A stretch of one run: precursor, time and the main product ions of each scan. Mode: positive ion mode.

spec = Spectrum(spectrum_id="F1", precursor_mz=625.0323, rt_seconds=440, mz_array=np.array([477.9886,540.0065,622.0292,623.0322]), intensity_array=np.array([4,11,100,17]))

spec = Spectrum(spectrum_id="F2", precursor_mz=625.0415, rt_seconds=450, mz_array=np.array([540.0057,622.0289,623.0323]), intensity_array=np.array([12,100,19]))

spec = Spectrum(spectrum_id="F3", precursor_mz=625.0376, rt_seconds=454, mz_array=np.array([477.9901,540.0071,622.0287,623.0322]), intensity_array=np.array([5,13,100,18]))

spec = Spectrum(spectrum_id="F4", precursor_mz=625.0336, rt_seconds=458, mz_array=np.array([477.9901,540.0067,622.0285,623.0319]), intensity_array=np.array([4,13,100,19]))

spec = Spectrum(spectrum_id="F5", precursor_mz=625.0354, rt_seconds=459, mz_array=np.array([540.0063,622.0288,623.0318]), intensity_array=np.array([11,100,17]))

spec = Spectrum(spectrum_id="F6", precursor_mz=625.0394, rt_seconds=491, mz_array=np.array([477.9890,540.0072,622.0287,623.0322]), intensity_array=np.array([4,11,100,18]))

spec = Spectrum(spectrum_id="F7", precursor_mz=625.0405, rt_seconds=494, mz_array=np.array([477.9898,540.0065,558.0163,622.0287,623.0322]), intensity_array=np.array([4,11,5,100,19]))

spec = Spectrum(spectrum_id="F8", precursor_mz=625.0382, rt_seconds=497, mz_array=np.array([477.9906,540.0060,558.0181,622.0287,623.0316]), intensity_array=np.array([5,13,4,100,18]))

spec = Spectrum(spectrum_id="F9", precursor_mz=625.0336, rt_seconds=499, mz_array=np.array([477.9899,540.0066,622.0288,623.0319]), intensity_array=np.array([4,10,100,19]))

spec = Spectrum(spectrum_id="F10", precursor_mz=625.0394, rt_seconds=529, mz_array=np.array([477.9887,540.0063,558.0188,622.0289,623.0315]), intensity_array=np.array([4,12,4,100,18]))

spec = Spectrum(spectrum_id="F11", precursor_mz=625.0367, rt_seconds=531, mz_array=np.array([477.9898,540.0062,622.0293,623.0325]), intensity_array=np.array([4,11,100,18]))

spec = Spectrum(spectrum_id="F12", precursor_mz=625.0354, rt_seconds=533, mz_array=np.array([477.9908,540.0059,622.0293,623.0322]), intensity_array=np.array([4,12,100,17]))

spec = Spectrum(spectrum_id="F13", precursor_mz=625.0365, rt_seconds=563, mz_array=np.array([477.9889,540.0067,622.0291,623.0319]), intensity_array=np.array([5,12,100,18]))

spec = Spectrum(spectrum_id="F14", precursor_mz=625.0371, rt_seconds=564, mz_array=np.array([477.9902,540.0066,622.0292,623.0312]), intensity_array=np.array([5,12,100,18]))

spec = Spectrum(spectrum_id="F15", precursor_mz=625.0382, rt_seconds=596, mz_array=np.array([477.9891,540.0063,622.0287,623.0316]), intensity_array=np.array([4,11,100,19]))

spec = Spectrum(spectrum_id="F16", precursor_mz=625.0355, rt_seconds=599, mz_array=np.array([477.9904,540.0072,622.0287,623.0323]), intensity_array=np.array([4,12,100,19]))

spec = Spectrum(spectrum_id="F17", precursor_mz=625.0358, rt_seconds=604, mz_array=np.array([477.9903,540.0060,558.0165,622.0284,623.0319]), intensity_array=np.array([5,12,4,100,17]))

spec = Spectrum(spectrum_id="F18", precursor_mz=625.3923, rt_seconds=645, mz_array=np.array([477.9899,540.0055,558.0170,622.0281,623.0319]), intensity_array=np.array([5,14,5,100,26]))

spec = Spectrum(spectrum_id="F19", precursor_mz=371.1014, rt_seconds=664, mz_array=np.array([73.0461,91.0567,149.0452,151.0233,167.0536,225.0417,250.9651,265.0210,266.9986,268.0034,268.9792,269.9872,270.9779,281.0508,282.0521,283.0321,283.2644,285.0108,286.0080,287.0103,299.0619,300.0630,303.0176,324.3255,355.0707,356.0705,368.4253,369.4282]), intensity_array=np.array([21,5,20,6,7,5,7,11,50,12,23,5,6,15,5,13,5,100,21,16,27,6,6,5,8,5,12,11]))

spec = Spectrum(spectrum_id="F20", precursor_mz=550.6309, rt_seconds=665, mz_array=np.array([223.0656,225.0432,281.0511,285.0099,298.3495,299.0668,309.2769,355.0711,547.4030,550.6281]), intensity_array=np.array([3,3,2,2,3,2,1,5,2,100]))

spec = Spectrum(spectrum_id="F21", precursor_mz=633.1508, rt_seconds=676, mz_array=np.array([223.0614,225.0542,281.0505,283.2621,355.0719,356.0764,357.0690,361.0293,373.0990,631.4783,633.1511]), intensity_array=np.array([12,5,7,7,12,7,6,7,6,6,100]))

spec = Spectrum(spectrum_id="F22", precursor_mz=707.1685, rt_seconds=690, mz_array=np.array([73.0487,184.1308,207.0329,224.0656,225.0578,270.3188,281.0471,287.0052,299.0690,300.0684,301.0569,341.0169,355.0698,356.0710,357.0680,358.0647,359.0310,360.0355,372.0954,373.0978,431.0829,435.4218,436.3990,707.1709]), intensity_array=np.array([3,4,3,3,3,3,5,6,4,4,5,3,7,8,10,6,4,3,3,4,3,5,3,100]))

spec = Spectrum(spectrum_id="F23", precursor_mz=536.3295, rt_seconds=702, mz_array=np.array([73.0471,207.0359,223.0663,251.0467,253.0422,254.0480,266.9941,272.0607,281.2940,282.2806,283.2814,285.0118,299.0619,299.3039,300.3071,307.1115,309.0624,309.1038,310.1096,318.7910,327.1146,355.0696,363.1719,363.7949,365.1676,366.1736,379.8018,383.1805,421.2247,422.2372,426.7999,471.7962,477.3031,499.2644]), intensity_array=np.array([6,5,6,5,81,10,6,5,16,100,27,6,9,28,12,8,5,89,13,11,9,22,18,8,96,20,5,7,12,7,5,7,5,8]))

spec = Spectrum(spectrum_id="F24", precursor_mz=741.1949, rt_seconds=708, mz_array=np.array([73.0465,147.0639,149.0441,167.0556,168.0574,207.0332,221.0838,225.0432,239.0946,240.0957,241.0918,281.0506,282.0529,283.0520,285.0078,299.0615,300.0639,301.0587,302.0667,326.9686,341.0186,342.0182,343.0089,344.9798,345.9821,355.0710,356.0713,357.0656,359.0271,360.0288,361.0260,415.0385,416.0346,417.0284,429.0871,431.0920]), intensity_array=np.array([11,19,55,25,8,6,29,22,28,8,6,57,13,10,12,100,28,15,7,8,21,8,6,15,8,20,6,7,66,21,8,29,9,6,15,5]))

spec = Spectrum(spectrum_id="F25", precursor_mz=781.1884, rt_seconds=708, mz_array=np.array([73.0462,149.0442,223.0681,224.0677,225.0530,266.9943,281.0507,282.0629,285.0097,298.0820,299.0668,300.0608,301.0609,341.0152,355.0734,356.0704,357.0681,358.0692,359.0266,360.0291,361.0220,371.1042,372.1015,373.1087,429.0891,430.0894,431.0897,447.1170,781.1896]), intensity_array=np.array([4,5,4,5,3,4,4,3,4,3,13,4,9,3,17,12,24,4,5,5,6,3,4,4,4,5,5,4,100]))

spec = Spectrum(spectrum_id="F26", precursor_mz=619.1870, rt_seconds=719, mz_array=np.array([269.9379,289.9435,290.9283,331.9539,351.9597,353.9570,373.9641,393.9722,413.9779,415.9738,455.9886,457.9843,475.9934,477.9908,540.0063,541.0050,558.0173,619.1844]), intensity_array=np.array([6,5,4,9,7,4,4,21,14,14,16,6,21,38,100,9,36,5]))

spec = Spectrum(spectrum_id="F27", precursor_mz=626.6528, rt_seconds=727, mz_array=np.array([331.9597,456.9879,476.9960,477.9913,478.9889,541.0105,542.0123,559.0150,623.0320,624.0337,625.0324]), intensity_array=np.array([5,6,5,6,7,16,7,6,100,76,10]))

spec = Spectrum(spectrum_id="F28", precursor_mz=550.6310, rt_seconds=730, mz_array=np.array([426.7993,550.6288]), intensity_array=np.array([4,100]))

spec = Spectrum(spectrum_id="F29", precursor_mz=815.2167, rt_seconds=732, mz_array=np.array([73.0484,91.0568,147.0692,149.0443,167.0555,221.0850,222.0829,225.0437,239.0943,240.0991,267.0001,281.0515,282.0552,285.0032,299.0614,300.0642,301.0591,341.0189,342.0215,344.9810,355.0683,356.0717,357.0687,359.0303,373.0752,381.2943,400.9855,415.0325,416.0349,417.0392,418.9923,429.0939,430.0804]), intensity_array=np.array([7,10,8,19,6,22,9,16,38,10,7,27,6,13,37,22,8,13,6,6,100,44,24,17,5,5,5,16,7,9,10,6,5]))

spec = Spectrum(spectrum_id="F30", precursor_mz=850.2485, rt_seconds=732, mz_array=np.array([73.0449,149.0464,167.0545,190.9014,223.0627,266.9948,281.0504,283.0458,285.0078,286.0100,297.0802,299.0614,300.0652,341.0197,342.0203,355.0703,356.0722,357.0662,359.0298,360.0271,361.0282,371.1008,372.0988,373.0887,415.0348,429.0922,430.0895,431.0901,445.1196,446.1230,448.1270]), intensity_array=np.array([4,5,5,8,19,7,17,5,18,7,7,26,12,12,5,100,50,21,23,6,9,39,11,9,4,19,5,7,11,8,5]))

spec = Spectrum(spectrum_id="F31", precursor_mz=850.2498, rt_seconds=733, mz_array=np.array([190.9017,221.0841,223.0606,239.0982,266.9948,281.0507,282.0541,285.0080,299.0655,303.0185,341.0172,355.0698,356.0700,357.0619,359.0298,360.0303,371.0990,372.0999,373.0923,429.0908,430.0887,445.1130,447.1170]), intensity_array=np.array([7,8,27,6,6,16,5,18,16,6,11,100,31,10,24,8,36,16,8,23,12,10,5]))

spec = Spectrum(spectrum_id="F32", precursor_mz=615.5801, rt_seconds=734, mz_array=np.array([540.0049,615.5798]), intensity_array=np.array([10,100]))

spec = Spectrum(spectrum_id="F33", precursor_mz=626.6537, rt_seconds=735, mz_array=np.array([190.9037,353.9590,393.9701,476.9957,477.9924,478.9972,540.0109,541.0099,542.0073,559.0231,560.0146,622.0309,623.0312,624.0341,625.0347]), intensity_array=np.array([5,5,5,6,6,6,6,11,9,9,5,7,100,79,11]))

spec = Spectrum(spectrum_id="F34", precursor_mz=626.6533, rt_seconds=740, mz_array=np.array([393.9698,477.9883,478.9948,540.0060,541.0069,542.0132,559.0197,560.0214,623.0331,624.0364,625.0276]), intensity_array=np.array([7,5,7,5,14,9,5,4,100,73,13]))

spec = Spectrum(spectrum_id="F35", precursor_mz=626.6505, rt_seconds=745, mz_array=np.array([190.9014,415.9779,477.0008,477.9890,540.0110,541.0062,542.0173,559.0096,623.0300,624.0327,625.0392]), intensity_array=np.array([5,5,6,6,5,11,4,7,100,82,13]))

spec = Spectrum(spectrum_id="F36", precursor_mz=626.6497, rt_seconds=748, mz_array=np.array([190.9014,331.9525,393.9729,394.9683,395.9650,413.9723,415.9709,456.9837,475.9975,476.9979,477.9892,478.9921,480.0116,541.0144,542.0074,559.0157,622.0229,623.0307,624.0339,625.0378]), intensity_array=np.array([15,5,4,6,5,5,6,6,7,9,4,8,5,26,8,9,6,98,100,12]))

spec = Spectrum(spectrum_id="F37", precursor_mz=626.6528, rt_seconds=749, mz_array=np.array([190.9033,269.9376,331.9514,393.9789,414.9859,416.9702,457.9912,478.9973,540.0178,541.0159,542.0154,560.0194,623.0316,624.0331,625.0373]), intensity_array=np.array([9,5,7,4,4,5,4,8,7,17,9,4,100,78,13]))

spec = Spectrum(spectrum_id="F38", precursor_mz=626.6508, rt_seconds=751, mz_array=np.array([190.8997,478.9928,540.0110,541.0078,542.0133,559.0234,622.0372,623.0321,624.0333,625.0469]), intensity_array=np.array([9,5,5,11,7,6,5,100,76,11]))

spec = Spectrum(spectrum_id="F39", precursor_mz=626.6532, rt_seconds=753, mz_array=np.array([190.9009,394.9753,477.9940,478.9937,540.0051,541.0127,542.0173,559.0200,622.0245,623.0332,624.0330,625.0333]), intensity_array=np.array([9,4,8,6,4,13,6,4,6,100,72,10]))

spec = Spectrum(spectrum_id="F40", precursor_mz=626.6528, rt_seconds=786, mz_array=np.array([190.9014,204.9736,292.9200,352.9692,355.0711,393.9693,394.9685,416.9763,476.9978,477.9970,478.9987,540.0034,541.0051,560.0186,622.0089,623.0328,623.3828,624.0302,625.0382]), intensity_array=np.array([9,4,4,5,6,5,5,4,5,5,7,5,12,4,5,100,5,74,8]))

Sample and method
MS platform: maXis
Study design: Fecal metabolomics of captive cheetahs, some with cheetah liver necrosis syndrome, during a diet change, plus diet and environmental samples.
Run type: blank
Data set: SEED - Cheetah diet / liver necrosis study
